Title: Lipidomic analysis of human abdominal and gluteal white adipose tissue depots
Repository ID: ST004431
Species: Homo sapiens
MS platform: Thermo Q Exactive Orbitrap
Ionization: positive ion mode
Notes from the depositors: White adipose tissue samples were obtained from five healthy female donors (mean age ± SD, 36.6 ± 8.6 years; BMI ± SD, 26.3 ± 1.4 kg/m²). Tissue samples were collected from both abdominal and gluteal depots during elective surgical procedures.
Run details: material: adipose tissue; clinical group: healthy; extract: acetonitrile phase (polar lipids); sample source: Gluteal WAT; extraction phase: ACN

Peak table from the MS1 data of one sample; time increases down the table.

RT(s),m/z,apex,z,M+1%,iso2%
85,313.2375,1.2e5,-,-,-
85,307.2265,8.9e4,-,-,-
85,413.2678,7.7e4,-,-,-
85,289.2169,7.3e4,-,-,-
85,318.2412,6.4e4,-,-,-
85,342.2643,6.1e4,-,-,-
88,309.2063,2.9e5,-,-,-
88,278.2482,8.8e4,-,-,-
88,369.2641,3.7e4,-,-,-
90,315.1364,5.1e5,-,-,-
90,308.2226,4.9e5,-,-,-
90,337.2363,1.6e5,-,-,-
90,326.3061,9.9e4,-,-,-
90,309.2424,9.8e4,-,-,-
93,339.2171,1.9e5,-,-,-
93,291.1958,1.9e5,-,-,-
93,412.3066,1.4e5,-,-,-
93,271.1907,6.2e4,-,-,-
93,400.3427,6.2e4,-,-,-
93,255.9448,3.9e4,-,-,-
96,459.3567,4.7e5,1,28,-
96,351.2528,1.1e5,-,-,-
96,286.2744,6.7e4,-,-,-
98,297.2430,4.3e5,-,-,-
98,342.3009,2.5e5,-,-,-
98,312.2538,2.1e5,-,-,-
98,265.2170,2.0e5,-,-,-
98,353.2691,1.7e5,-,-,-
98,384.3479,1.6e5,-,-,-
98,319.2250,1.6e5,-,-,-
98,390.3387,1.6e5,-,-,-
98,314.3058,1.5e5,-,-,-
98,255.1596,6.7e4,-,-,-
98,374.2906,4.6e4,-,-,-
98,404.8202,4.5e4,-,-,-
98,412.3425,4.2e4,-,-,-
98,261.2219,4.0e4,-,-,-
101,616.1779,2.7e5,1,44,-
101,332.2800,2.6e5,-,-,-
101,294.8790,2.0e5,-,-,-
101,390.3213,1.5e5,-,-,-
101,430.8545,9.3e4,-,-,-
101,425.1357,8.4e4,-,-,-
101,391.8301,7.5e4,-,-,-
101,315.2536,5.6e4,-,-,-
101,319.8802,5.2e4,-,-,-
101,428.3382,5.0e4,-,-,-
104,302.3238,3.7e5,-,-,-
104,302.3201,2.9e5,-,-,-
104,278.8939,2.2e5,-,-,-
104,332.2605,2.2e5,-,-,-
104,362.8663,2.1e5,-,-,-
104,305.9126,1.5e5,-,-,-
104,398.3274,1.4e5,-,-,-
104,477.0974,9.0e4,-,-,-
104,298.2746,8.9e4,-,-,-
104,333.2410,8.7e4,-,-,-
104,326.2333,7.7e4,-,-,-
104,424.8373,4.5e4,-,-,-
104,385.8129,3.7e4,-,-,-
106,302.2711,2.7e5,-,-,-
106,358.3324,1.3e5,-,-,-
106,368.8230,7.5e4,-,-,-
106,323.2586,7.2e4,-,-,-
109,362.3272,2.5e5,1,19,-
109,344.3164,1.8e5,-,-,-
109,542.3254,1.4e5,-,-,-
109,263.2374,7.1e4,-,-,-
109,436.8112,3.4e4,-,-,-
112,460.2948,2.8e5,-,-,-
112,336.3114,2.5e5,-,-,-
112,280.2642,2.4e5,-,-,-
112,320.2566,2.2e5,-,-,-
112,356.9102,1.9e5,-,-,-
112,416.2685,1.6e5,-,-,-
112,372.3115,1.4e5,-,-,-
112,572.4378,9.1e4,-,-,-
112,453.3451,9.0e4,-,-,-
112,430.3902,6.8e4,-,-,-
112,337.2745,6.6e4,-,-,-
112,498.8430,5.3e4,-,-,-
114,420.3845,5.0e5,-,-,-
114,512.4170,3.8e5,1,32,-
114,504.3213,3.1e5,-,-,-
114,548.3477,3.0e5,-,-,-
114,592.3740,2.7e5,-,-,-
114,415.3904,2.5e5,-,-,-
114,484.3857,1.1e5,-,-,-
114,281.1742,1.1e5,-,-,-
114,270.2796,9.4e4,-,-,-
114,528.4113,8.4e4,-,-,-
114,425.3676,6.2e4,-,-,-
114,369.2645,3.8e4,-,-,-
114,774.5500,3.5e4,-,-,-
117,371.3274,4.7e5,-,-,-
117,273.1854,3.9e5,-,-,-
117,255.2324,2.2e5,-,-,-
117,316.2854,1.6e5,-,-,-
117,440.3596,1.1e5,-,-,-
117,318.2429,8.0e4,-,-,-
117,344.2975,7.9e4,-,-,-
117,377.3105,3.8e4,-,-,-
120,332.2802,2.0e5,-,-,-
120,370.2959,1.9e5,-,-,-
120,311.2584,1.6e5,-,-,-
120,284.2954,9.4e4,-,-,-
120,444.3332,9.3e4,-,-,-
120,446.3492,4.0e4,-,-,-
123,396.3329,1.4e5,-,-,-
123,894.5859,9.9e4,-,-,-
123,386.3273,8.5e4,-,-,-
123,398.3639,6.8e4,-,-,-
123,554.8556,3.6e4,-,-,-
125,369.1260,3.9e5,-,-,-
125,414.1839,2.7e5,-,-,-
125,352.3067,1.7e5,-,-,-
125,379.8567,7.5e4,-,-,-
128,295.2363,4.9e5,-,-,-
128,316.3218,4.1e5,-,-,-
128,308.2803,2.7e5,-,-,-
130,291.2537,3.7e5,1,16,-
130,284.2592,3.3e5,-,-,-
130,722.5070,3.2e5,1,46,-
130,305.2693,3.0e5,-,-,-
130,322.2959,2.2e5,-,-,-
130,639.4492,1.9e5,-,-,-
130,372.3482,1.4e5,-,-,-
130,396.2756,1.2e5,-,-,-
130,310.2373,1.1e5,-,-,-
130,421.8317,8.1e4,-,-,-
130,491.1132,6.5e4,-,-,-
130,586.4529,5.0e4,-,-,-
130,624.4428,4.7e4,-,-,-
130,513.0957,4.3e4,-,-,-
130,372.1668,3.9e4,-,-,-
130,315.2537,3.5e4,-,-,-
133,663.3632,4.7e5,-,-,-
133,679.3371,4.4e5,-,-,-
133,568.3416,1.4e5,-,-,-
133,254.1393,4.3e4,-,-,-
136,494.3256,4.6e5,1,30,-
136,498.4014,7.0e4,-,-,-
138,852.5710,2.3e5,-,-,-
138,269.2482,1.9e5,-,-,-
138,580.4163,7.0e4,-,-,-
138,291.2317,5.0e4,-,-,-
138,374.0639,4.1e4,-,-,-
138,419.2475,3.8e4,-,-,-
141,808.5436,2.9e5,-,-,-
141,529.3838,2.5e5,-,-,-
141,302.2696,2.5e5,-,-,-
141,441.1897,2.1e5,-,-,-
141,572.3362,1.7e5,-,-,-
141,373.9004,7.9e4,-,-,-
141,454.3752,7.9e4,-,-,-
141,642.4714,7.5e4,-,-,-
141,305.2473,5.0e4,-,-,-
141,602.9319,3.8e4,-,-,-
144,776.5749,2.6e5,1,47,-
144,507.3704,2.5e5,-,-,-
144,410.3486,1.2e5,-,-,-
144,325.2743,9.6e4,-,-,-
144,372.0670,3.8e4,-,-,-
144,369.2645,3.3e4,-,-,-
146,732.5485,4.5e5,1,45,-
146,764.5170,3.4e5,-,-,-
146,485.3588,2.5e5,2,52,-
146,287.2223,1.7e5,-,-,-
146,400.3431,7.2e4,-,-,-
149,720.4909,3.3e5,-,-,-
149,548.3353,2.5e5,-,-,-
149,463.3439,2.3e5,-,-,-
149,282.2798,1.4e5,-,-,-
149,602.4284,6.5e4,-,-,-
149,302.2333,4.0e4,-,-,-
152,441.3331,2.3e5,2,46,-
152,486.3803,1.1e5,-,-,-
152,542.3232,1.0e5,-,-,-
152,558.4025,1.0e5,2,56,-
152,293.2481,9.3e4,-,-,-
152,864.6272,8.8e4,-,-,-
152,817.5729,7.5e4,-,-,-
152,377.3110,3.3e4,-,-,-
155,412.3794,3.3e5,-,-,-
155,329.2804,2.8e5,-,-,-
155,676.4646,2.0e5,-,-,-
155,820.6011,2.0e5,1,43,-
155,419.3173,1.6e5,-,-,-
155,442.3538,1.5e5,-,-,-
155,339.2899,1.5e5,-,-,-
155,443.2920,1.4e5,-,-,-
155,536.3907,1.1e5,2,63,-
155,641.3974,5.1e4,-,-,-
157,478.2940,4.5e5,-,-,-
157,482.3255,4.2e5,-,-,-
157,336.3114,3.8e5,1,15,-
157,319.2850,3.1e5,1,19,-
157,776.5750,3.0e5,-,-,-
157,438.3225,2.7e5,-,-,-
157,397.2959,2.5e5,-,-,-
